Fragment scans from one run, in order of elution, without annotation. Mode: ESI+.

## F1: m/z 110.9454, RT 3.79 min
62.928, 1000
64.926, 435
77.038, 386
89.059, 309
70.064, 306
67.053, 263
81.069, 235
91.053, 224
71.049, 211
65.037, 203
87.043, 200
79.053, 198
93.069, 139
105.068, 127
95.084, 126
84.080, 122
90.976, 117
69.032, 103
73.028, 100
69.069, 96
94.064, 92
80.051, 89
102.090, 83
109.065, 80
88.075, 78
107.085, 75
83.049, 72
99.043, 68

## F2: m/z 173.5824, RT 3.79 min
62.928, 1000
64.927, 541
77.038, 417
89.059, 389
91.054, 347
79.053, 298
67.054, 290
87.044, 238
81.069, 220
70.065, 203
71.048, 182
105.069, 173
133.086, 164
73.028, 149
90.976, 148
95.084, 143
65.038, 142
93.068, 141
69.069, 133
133.065, 123
98.984, 114
101.060, 112
119.084, 110
84.081, 102
123.115, 99
123.079, 89
97.064, 88
115.051, 88

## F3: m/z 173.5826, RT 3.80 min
62.928, 1000
64.927, 333
89.059, 324
91.054, 289
77.038, 288
70.065, 243
81.069, 233
79.053, 230
67.054, 202
133.064, 199
87.043, 187
65.038, 163
71.049, 149
73.028, 143
95.085, 142
88.075, 129
98.983, 128
123.115, 123
133.085, 122
105.069, 114
93.069, 114
123.080, 109
107.084, 108
69.069, 101
90.976, 100
119.084, 95
109.064, 85
106.065, 82

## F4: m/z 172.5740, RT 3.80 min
62.928, 1000
64.926, 459
89.059, 399
77.038, 333
67.053, 276
91.053, 254
70.065, 241
87.044, 211
105.069, 209
81.069, 207
79.054, 178
71.048, 175
65.038, 149
93.069, 147
107.084, 143
73.028, 140
95.084, 127
119.084, 121
90.976, 116
123.115, 115
80.973, 102
102.090, 97
83.049, 91
133.064, 91
69.070, 90
88.075, 88
98.985, 85
115.052, 81

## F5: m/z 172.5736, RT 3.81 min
62.928, 1000
64.927, 434
89.059, 347
67.053, 324
91.054, 297
77.038, 274
81.069, 216
87.043, 213
70.064, 208
79.053, 185
73.028, 171
69.070, 164
65.037, 147
95.085, 142
71.048, 141
123.079, 131
102.090, 125
119.085, 119
105.068, 118
88.075, 105
93.070, 104
83.084, 94
133.064, 92
84.080, 90
106.065, 86
107.049, 86
90.976, 86
97.063, 85

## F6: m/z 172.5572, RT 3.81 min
62.922, 1000
64.920, 470
89.050, 413
77.030, 357
91.044, 331
67.047, 308
79.046, 237
71.041, 232
70.058, 205
87.035, 186
105.059, 185
93.060, 181
81.061, 177
69.062, 153
95.075, 141
133.072, 132
98.973, 124
73.020, 123
65.032, 123
80.044, 119
123.103, 118
102.080, 118
107.071, 109
88.066, 109
135.066, 101
133.051, 101
123.068, 89
90.967, 85

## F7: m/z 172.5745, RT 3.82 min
62.929, 1000
64.926, 487
89.059, 437
77.038, 356
91.053, 289
79.053, 285
81.069, 261
70.065, 259
87.043, 254
67.054, 239
71.049, 159
105.069, 156
90.975, 153
115.053, 148
69.069, 146
93.067, 144
95.085, 141
88.075, 127
65.038, 122
123.117, 119
84.080, 113
84.959, 110
123.079, 108
73.027, 108
133.085, 97
97.064, 94
133.064, 92
80.051, 91

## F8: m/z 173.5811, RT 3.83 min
62.928, 1000
64.926, 529
77.038, 354
89.059, 302
67.054, 301
79.053, 290
91.053, 269
70.064, 257
81.070, 207
69.070, 183
87.044, 157
80.052, 150
71.048, 143
65.038, 138
93.069, 135
73.028, 131
105.068, 130
123.080, 123
88.075, 123
95.085, 120
107.084, 118
99.042, 118
84.080, 115
90.976, 114
133.085, 106
71.085, 101
98.983, 96
119.085, 88

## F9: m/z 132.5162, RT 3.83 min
62.928, 1000
64.926, 389
89.059, 305
77.038, 302
70.064, 234
67.053, 231
73.028, 216
79.053, 209
81.069, 202
87.044, 192
91.053, 182
69.070, 180
71.048, 143
65.038, 140
93.069, 123
80.052, 118
95.084, 111
123.080, 94
105.068, 85
102.091, 82
83.086, 78
94.065, 77
107.085, 76
84.080, 75
90.976, 74
97.066, 73
119.084, 72
71.084, 72

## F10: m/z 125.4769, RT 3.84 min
62.929, 1000
64.926, 426
89.059, 385
77.038, 349
91.054, 246
70.064, 211
73.028, 209
81.069, 195
67.054, 186
87.043, 179
79.054, 171
69.070, 150
95.084, 134
105.069, 128
65.037, 127
71.049, 127
90.975, 113
102.090, 101
123.115, 95
88.074, 94
97.065, 87
107.084, 87
93.069, 81
83.084, 76
94.063, 73
84.081, 70
80.052, 67
98.983, 67

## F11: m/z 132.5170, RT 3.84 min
62.928, 1000
64.926, 399
89.059, 365
77.038, 317
67.054, 292
70.064, 286
91.054, 277
87.043, 225
71.049, 224
79.054, 210
81.069, 208
73.027, 138
93.069, 125
69.070, 112
95.084, 112
102.091, 107
90.976, 104
65.038, 100
123.116, 99
107.084, 92
101.058, 89
84.080, 83
80.052, 81
123.079, 74
71.084, 73
94.063, 71
88.074, 71
105.069, 64

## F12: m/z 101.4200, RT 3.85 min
62.928, 1000
64.926, 468
89.059, 364
77.038, 357
91.054, 308
70.064, 296
67.053, 264
81.068, 256
71.049, 246
79.053, 200
69.069, 184
65.038, 170
87.043, 165
73.028, 138
93.069, 130
95.084, 129
83.084, 108
97.064, 107
83.049, 100
88.075, 92
90.975, 77
99.043, 75
93.057, 72
80.051, 69
94.065, 65
84.081, 64
68.049, 57
71.084, 56

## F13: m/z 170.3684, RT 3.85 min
62.928, 1000
89.059, 410
77.038, 373
64.927, 319
79.054, 279
81.068, 270
67.054, 269
70.065, 251
87.043, 203
91.053, 191
95.085, 140
71.049, 134
73.028, 131
133.085, 129
65.038, 120
90.975, 115
105.069, 113
69.069, 101
123.079, 94
102.090, 93
115.053, 90
88.074, 90
93.070, 88
119.084, 80
121.099, 77
101.059, 75
84.080, 72
73.064, 71

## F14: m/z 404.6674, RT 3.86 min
62.929, 1000
64.926, 467
70.064, 425
77.038, 402
89.059, 393
81.069, 337
67.054, 298
91.053, 268
79.054, 255
87.043, 226
69.069, 206
71.049, 185
65.038, 180
95.084, 177
73.028, 159
101.059, 146
90.976, 137
105.068, 136
93.069, 131
133.085, 117
115.053, 117
107.083, 115
123.080, 106
80.053, 103
123.117, 99
84.080, 95
73.065, 83
99.043, 82

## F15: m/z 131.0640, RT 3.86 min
62.923, 1000
64.921, 507
77.031, 398
89.051, 385
70.058, 379
67.048, 325
91.046, 270
79.046, 269
87.035, 228
69.064, 228
81.061, 213
71.042, 211
73.021, 150
65.032, 149
95.076, 142
105.059, 142
84.073, 129
88.067, 126
90.967, 119
71.078, 104
73.057, 100
107.074, 91
80.047, 80
99.034, 79
113.049, 79
123.105, 78
123.068, 77
97.056, 76

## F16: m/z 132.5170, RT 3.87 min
62.928, 1000
89.059, 508
64.927, 480
67.054, 386
77.038, 341
70.064, 311
87.043, 223
91.054, 222
81.069, 218
79.054, 200
69.069, 186
73.028, 165
95.084, 142
71.048, 125
93.068, 114
84.080, 112
71.085, 110
88.075, 101
65.038, 100
90.976, 97
80.053, 97
102.090, 94
102.068, 94
123.079, 92
105.069, 91
72.080, 81
107.084, 77
109.068, 75

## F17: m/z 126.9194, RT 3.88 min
62.929, 1000
64.926, 458
89.059, 388
70.065, 373
67.054, 278
77.038, 264
79.054, 263
81.069, 243
87.043, 239
91.054, 219
71.049, 160
69.069, 130
93.069, 119
83.048, 117
73.027, 114
101.059, 108
95.084, 104
88.075, 103
105.069, 101
102.090, 98
123.078, 93
97.065, 87
65.038, 84
119.084, 83
99.044, 80
84.080, 78
80.051, 76
115.053, 75

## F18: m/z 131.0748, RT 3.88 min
62.928, 1000
70.065, 456
89.059, 352
64.927, 324
77.038, 320
67.053, 242
81.068, 205
87.043, 197
91.053, 189
79.054, 162
73.028, 155
71.049, 148
88.075, 139
105.068, 117
93.069, 117
65.038, 107
90.977, 107
69.069, 105
95.085, 104
84.080, 99
123.081, 93
119.084, 88
84.959, 85
109.064, 79
107.085, 77
123.116, 73
109.100, 72
83.049, 70

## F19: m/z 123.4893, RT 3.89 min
62.923, 1000
70.059, 575
89.052, 434
64.921, 345
77.032, 335
67.048, 282
91.046, 276
79.046, 266
87.036, 248
88.068, 232
73.022, 194
105.060, 192
81.062, 177
69.064, 171
71.042, 158
65.032, 148
80.044, 139
93.061, 131
84.073, 121
95.077, 116
82.057, 101
90.968, 100
83.043, 99
107.076, 93
102.082, 88
121.089, 86
107.039, 84
99.035, 84

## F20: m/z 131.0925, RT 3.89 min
62.928, 1000
70.065, 554
64.927, 462
89.059, 440
77.038, 401
91.054, 291
67.053, 289
79.053, 243
87.043, 215
88.075, 177
81.069, 175
73.028, 159
69.070, 148
95.085, 147
71.049, 134
123.080, 125
71.085, 122
80.049, 121
93.069, 118
65.038, 107
105.069, 103
107.084, 84
84.081, 81
102.090, 80
83.049, 78
90.976, 78
123.116, 78
97.065, 77

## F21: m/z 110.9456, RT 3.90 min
62.928, 1000
70.065, 658
64.926, 456
89.059, 455
77.038, 394
91.054, 281
67.053, 264
87.044, 246
79.054, 231
88.075, 229
81.070, 228
71.049, 186
69.070, 186
105.069, 150
73.028, 146
80.052, 127
95.085, 126
93.068, 121
90.976, 116
65.038, 112
71.086, 107
101.059, 80
107.084, 79
69.032, 77
102.090, 74
106.065, 73
94.064, 68
84.959, 64

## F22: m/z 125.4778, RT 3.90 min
62.929, 1000
70.065, 644
89.059, 445
64.926, 411
77.038, 357
67.054, 268
88.074, 223
79.054, 190
81.069, 190
87.043, 189
91.054, 172
71.049, 168
73.027, 166
105.068, 149
93.068, 125
65.038, 117
69.069, 111
71.085, 103
95.085, 101
123.079, 100
84.080, 100
97.065, 94
90.977, 80
94.064, 75
107.085, 72
85.065, 70
102.090, 66
123.116, 65

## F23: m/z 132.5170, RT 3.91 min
62.928, 1000
70.065, 769
89.059, 458
77.038, 352
64.926, 341
88.075, 274
91.054, 267
79.054, 248
67.054, 240
71.049, 199
81.069, 177
87.043, 174
69.069, 163
95.084, 153
73.027, 152
105.069, 145
93.069, 104
65.037, 100
99.043, 100
90.975, 99
80.051, 92
107.085, 91
71.086, 88
123.078, 86
83.085, 82
97.064, 77
109.101, 69
102.090, 69

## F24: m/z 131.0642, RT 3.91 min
62.923, 1000
70.059, 947
64.921, 528
89.051, 398
77.031, 321
88.067, 312
79.047, 308
81.062, 270
67.047, 257
87.035, 237
71.042, 233
91.046, 211
93.061, 181
69.063, 153
73.021, 137
90.968, 133
105.059, 127
101.050, 122
65.031, 114
80.045, 107
123.070, 105
71.079, 101
107.075, 93
115.043, 87
107.038, 86
109.090, 84
102.081, 83
84.072, 81

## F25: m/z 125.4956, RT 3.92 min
62.928, 1000
70.065, 719
64.926, 502
89.059, 449
77.038, 375
91.054, 305
88.075, 265
81.070, 261
79.053, 231
67.053, 210
87.043, 191
71.048, 161
105.068, 161
73.028, 159
93.069, 153
95.084, 130
69.069, 130
65.038, 129
80.052, 108
107.084, 100
119.085, 93
71.067, 90
121.100, 89
84.080, 89
107.048, 88
90.974, 87
71.084, 81
123.115, 72

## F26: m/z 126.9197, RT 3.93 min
62.928, 1000
70.065, 836
64.927, 411
89.059, 409
77.038, 324
67.054, 311
87.043, 276
91.053, 268
79.054, 257
88.075, 217
73.028, 194
71.048, 193
81.069, 183
65.038, 143
93.068, 136
69.069, 131
95.084, 112
105.068, 106
68.048, 104
71.085, 102
123.114, 100
102.091, 94
90.977, 94
80.051, 91
97.065, 88
124.112, 86
123.079, 82
83.049, 81

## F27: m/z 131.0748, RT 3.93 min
62.928, 1000
70.064, 806
89.058, 409
64.927, 400
77.038, 318
81.069, 300
67.054, 294
88.075, 264
87.043, 245
79.054, 206
91.054, 204
73.027, 194
71.048, 159
107.085, 135
93.069, 125
95.085, 124
65.038, 123
80.054, 117
69.069, 106
105.068, 104
109.064, 103
113.058, 100
71.085, 97
102.090, 86
99.044, 82
90.974, 79
101.059, 79
109.101, 77

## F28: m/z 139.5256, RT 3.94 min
62.928, 1000
70.065, 666
89.059, 438
64.927, 408
77.038, 394
67.054, 234
88.075, 210
81.069, 208
79.054, 206
91.053, 192
87.043, 189
95.084, 163
73.028, 152
69.070, 145
65.038, 143
71.048, 142
105.068, 141
71.085, 109
80.052, 107
123.079, 98
84.081, 96
73.065, 95
93.070, 94
90.976, 93
83.049, 92
133.085, 89
97.063, 88
102.091, 87

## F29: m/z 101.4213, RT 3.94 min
62.929, 1000
70.065, 660
64.926, 526
77.038, 473
89.059, 466
67.054, 282
91.054, 281
79.054, 243
71.049, 240
87.043, 223
88.075, 193
73.028, 193
69.069, 175
81.069, 160
65.038, 155
95.085, 126
97.065, 122
71.085, 113
80.052, 110
93.069, 110
90.976, 102
84.080, 97
83.085, 90
69.033, 81
68.050, 72
83.048, 65
94.065, 65
95.056, 62

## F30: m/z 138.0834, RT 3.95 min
62.928, 1000
70.065, 661
89.059, 459
64.926, 397
77.038, 344
67.053, 330
79.054, 267
88.075, 241
81.069, 237
91.053, 198
87.044, 180
71.049, 172
95.084, 151
65.038, 149
69.069, 146
71.085, 145
93.069, 144
73.028, 143
105.068, 127
80.052, 121
84.080, 113
133.085, 109
109.100, 104
102.090, 103
94.065, 103
123.080, 97
107.083, 96
90.977, 93

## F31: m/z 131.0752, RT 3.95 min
62.928, 1000
70.065, 791
64.926, 482
89.059, 466
67.054, 388
91.053, 352
77.038, 315
81.070, 239
87.043, 224
79.054, 212
71.049, 190
88.075, 169
123.080, 157
65.038, 157
95.084, 153
69.069, 145
93.069, 124
105.069, 122
80.051, 112
102.091, 109
90.976, 109
84.080, 103
123.115, 99
73.028, 99
121.099, 82
71.085, 80
83.048, 78
94.067, 78

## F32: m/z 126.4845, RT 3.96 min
62.928, 1000
70.064, 767
89.059, 414
64.926, 365
77.038, 292
81.069, 231
88.075, 230
67.054, 229
91.054, 212
87.044, 204
71.048, 189
79.053, 185
73.028, 155
65.038, 141
69.069, 132
95.085, 125
71.084, 105
101.060, 99
93.069, 98
123.080, 95
90.975, 89
119.085, 86
99.042, 81
73.064, 78
69.034, 77
106.067, 76
124.111, 76
84.079, 75

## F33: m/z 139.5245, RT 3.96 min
62.928, 1000
70.065, 750
89.059, 446
64.926, 406
77.038, 354
88.075, 245
79.053, 231
87.043, 227
67.054, 216
81.069, 198
73.028, 198
91.054, 197
71.049, 186
69.069, 177
95.085, 137
65.037, 133
133.085, 114
80.053, 110
83.049, 105
123.081, 100
119.085, 96
101.058, 78
84.080, 77
71.085, 77
105.069, 75
93.068, 75
115.053, 75
107.084, 74

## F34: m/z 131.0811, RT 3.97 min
62.922, 1000
70.058, 851
89.050, 404
64.921, 401
77.031, 372
88.067, 351
67.047, 302
79.046, 286
81.061, 211
91.045, 202
95.076, 191
73.021, 174
71.078, 160
87.036, 157
105.058, 138
71.042, 130
80.045, 125
93.061, 124
90.967, 121
107.074, 117
119.073, 115
115.042, 112
123.104, 107
69.062, 104
69.027, 90
123.067, 89
106.072, 89
83.040, 85

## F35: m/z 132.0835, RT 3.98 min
62.928, 1000
70.065, 704
89.059, 476
91.053, 330
64.927, 327
88.074, 326
77.038, 303
67.053, 212
81.069, 210
79.053, 180
71.048, 167
87.043, 161
69.070, 158
71.085, 143
73.028, 123
105.069, 118
95.084, 113
123.079, 109
93.068, 98
119.083, 98
107.082, 94
124.111, 85
80.052, 83
84.080, 82
83.049, 78
68.049, 78
90.976, 77
94.065, 77

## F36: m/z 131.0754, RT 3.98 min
70.065, 1000
62.929, 996
77.038, 454
64.927, 410
88.075, 361
89.059, 358
91.053, 347
67.054, 329
119.085, 311
79.053, 297
81.070, 293
107.084, 230
93.069, 212
73.028, 180
87.044, 179
95.085, 140
69.069, 136
71.049, 132
69.032, 130
105.069, 125
123.079, 124
71.085, 122
90.976, 120
80.053, 119
65.038, 112
83.048, 103
101.059, 98
84.080, 98

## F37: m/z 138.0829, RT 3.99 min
62.928, 1000
70.065, 851
119.084, 672
89.059, 508
77.038, 424
88.075, 387
64.927, 365
67.054, 333
107.085, 299
87.043, 255
91.053, 241
79.054, 229
69.070, 224
81.069, 201
73.028, 184
105.069, 184
71.048, 148
93.069, 146
69.033, 141
65.038, 116
71.085, 110
120.086, 106
95.084, 102
123.078, 100
133.086, 97
85.028, 92
90.975, 91
97.065, 85

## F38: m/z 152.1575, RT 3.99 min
119.085, 1000
62.928, 675
70.065, 605
107.085, 415
89.059, 293
77.038, 276
64.926, 275
91.054, 269
88.075, 240
67.053, 219
81.068, 164
79.053, 160
105.069, 133
87.044, 130
73.027, 128
80.054, 120
71.049, 115
69.069, 114
69.033, 113
71.085, 108
133.084, 105
93.069, 102
90.976, 82
62.059, 79
135.079, 78
120.087, 76
68.048, 76
123.079, 74

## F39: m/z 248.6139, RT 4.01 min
119.074, 1000
107.075, 325
91.045, 144
62.923, 122
69.026, 95
70.058, 90
135.067, 87
120.077, 82
89.050, 63
77.031, 60
64.921, 55
79.046, 51
88.066, 48
105.059, 45
67.048, 41
71.042, 39
83.041, 38
87.035, 37
65.032, 33
81.062, 31
93.060, 28
73.021, 27
85.020, 25
117.057, 23
69.063, 23
133.052, 21
108.078, 20
61.022, 20

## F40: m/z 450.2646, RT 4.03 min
119.085, 1000
107.085, 330
91.054, 146
135.080, 93
69.033, 85
120.088, 83
62.929, 73
89.059, 44
77.038, 42
70.065, 42
105.069, 41
83.048, 40
64.926, 37
79.054, 32
85.028, 30
87.043, 29
73.028, 29
108.088, 25
88.075, 24
67.054, 23
65.038, 22
61.028, 22

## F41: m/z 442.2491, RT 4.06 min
119.085, 1000
107.085, 332
91.054, 137
69.033, 86
120.088, 82
135.079, 77
62.928, 38
70.065, 35
83.049, 33
105.069, 31
77.038, 27
85.028, 27
108.088, 25
88.075, 22
79.054, 22
89.059, 21

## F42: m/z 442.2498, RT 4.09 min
119.085, 1000
107.085, 344
70.065, 167
91.053, 160
62.928, 114
120.087, 87
135.079, 87
69.033, 85
88.075, 61
64.926, 53
89.059, 51
77.038, 50
83.048, 46
79.054, 45
105.069, 42
67.054, 41
73.028, 36
71.049, 34
69.069, 30
87.043, 29
81.069, 26
61.028, 26
85.028, 25
65.038, 25
117.069, 25
93.069, 23
133.085, 23
108.088, 22

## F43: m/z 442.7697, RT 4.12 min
70.065, 1000
119.085, 961
62.929, 940
89.059, 471
107.085, 439
64.927, 352
91.053, 313
77.038, 281
67.054, 268
87.044, 264
88.074, 245
69.033, 239
79.053, 235
81.069, 232
71.048, 182
69.069, 164
73.027, 163
133.085, 159
93.069, 149
105.068, 140
135.080, 137
120.087, 131
65.038, 115
95.084, 113
123.079, 106
71.085, 99
83.049, 95
102.065, 94

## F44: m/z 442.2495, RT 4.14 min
70.065, 1000
62.928, 798
89.059, 476
119.084, 453
64.927, 359
91.054, 318
77.038, 315
88.075, 311
67.054, 275
81.069, 264
87.043, 190
107.085, 188
73.028, 181
79.054, 181
71.085, 173
71.049, 155
69.069, 145
93.069, 144
90.976, 134
80.053, 134
65.038, 131
133.087, 120
95.085, 112
69.032, 102
83.048, 102
84.081, 100
105.069, 97
102.066, 94

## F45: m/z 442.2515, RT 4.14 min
70.064, 1000
62.928, 798
89.059, 406
64.927, 341
119.084, 282
88.074, 281
77.038, 272
91.054, 260
67.054, 249
79.054, 208
81.069, 199
87.044, 196
133.085, 183
107.085, 150
102.090, 146
65.038, 132
69.069, 131
95.085, 125
73.028, 121
123.080, 119
97.065, 118
71.048, 114
83.048, 111
93.070, 105
105.068, 105
68.049, 93
71.085, 93
115.053, 87

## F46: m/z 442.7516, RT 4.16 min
70.065, 1000
62.928, 743
89.059, 445
64.927, 303
88.075, 289
119.084, 242
67.054, 237
79.053, 232
77.038, 230
91.054, 220
87.043, 214
81.069, 192
69.070, 183
73.028, 182
107.085, 157
65.038, 154
71.049, 148
71.085, 145
95.085, 120
105.068, 107
133.083, 105
123.115, 99
102.090, 96
90.976, 78
83.049, 74
159.065, 74
97.066, 71
80.053, 69

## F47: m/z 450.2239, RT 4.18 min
62.923, 1000
70.058, 913
89.051, 614
64.920, 436
77.031, 368
67.048, 313
87.035, 270
73.021, 269
91.045, 259
119.073, 258
81.061, 253
88.067, 238
79.046, 203
69.062, 194
107.074, 191
71.042, 188
65.032, 188
105.059, 177
133.072, 172
93.061, 158
95.076, 140
80.047, 119
71.079, 116
123.104, 100
90.968, 96
123.068, 95
115.040, 95
102.081, 94

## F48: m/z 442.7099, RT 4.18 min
62.923, 1000
70.058, 852
89.051, 632
64.921, 439
73.021, 369
77.031, 360
91.045, 327
67.047, 319
88.067, 289
87.036, 249
119.073, 222
79.046, 219
81.061, 197
133.073, 193
69.064, 180
107.075, 170
105.060, 166
71.042, 157
95.076, 148
80.046, 145
93.059, 138
65.032, 136
71.078, 126
102.081, 113
69.026, 112
90.968, 112
97.056, 107
94.055, 98

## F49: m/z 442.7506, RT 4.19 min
62.928, 1000
70.065, 736
89.059, 599
64.927, 374
87.043, 332
91.054, 315
77.038, 296
67.054, 261
88.075, 239
73.028, 228
81.069, 215
79.053, 203
71.049, 191
119.084, 191
133.085, 180
107.084, 173
105.069, 156
95.084, 155
69.070, 139
93.069, 131
80.051, 130
73.064, 118
65.038, 114
71.085, 109
123.079, 107
83.085, 97
159.065, 93
123.115, 88

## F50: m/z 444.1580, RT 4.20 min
62.923, 1000
70.059, 727
89.051, 576
77.031, 388
73.022, 387
88.067, 376
64.921, 333
91.046, 305
79.047, 294
133.074, 255
67.048, 252
87.036, 240
95.076, 221
119.074, 211
81.062, 199
69.064, 193
93.060, 153
71.042, 149
65.032, 146
102.082, 143
90.968, 134
107.075, 130
68.043, 121
105.060, 117
83.078, 113
80.046, 104
137.083, 100
123.105, 99

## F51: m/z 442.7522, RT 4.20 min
62.928, 1000
89.059, 747
70.065, 731
64.927, 474
88.075, 377
77.038, 348
73.028, 340
67.054, 312
81.069, 287
87.043, 284
91.053, 260
71.049, 235
133.085, 233
79.053, 227
69.070, 227
119.084, 224
107.085, 220
95.084, 184
93.067, 164
102.091, 154
65.037, 142
159.064, 127
69.032, 122
72.081, 119
84.080, 119
83.049, 117
99.044, 116
115.053, 114

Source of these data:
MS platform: 6540 Q-TOF LC/MS
Study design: Each run is a single purified toxin, so there are no biological comparison groups.
Preparation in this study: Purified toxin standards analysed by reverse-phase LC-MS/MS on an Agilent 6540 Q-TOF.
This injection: run type: standard; material: azaspiracid AZA-9
Project: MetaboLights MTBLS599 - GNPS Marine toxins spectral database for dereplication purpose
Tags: GNPS Metabolomics MetaboLights
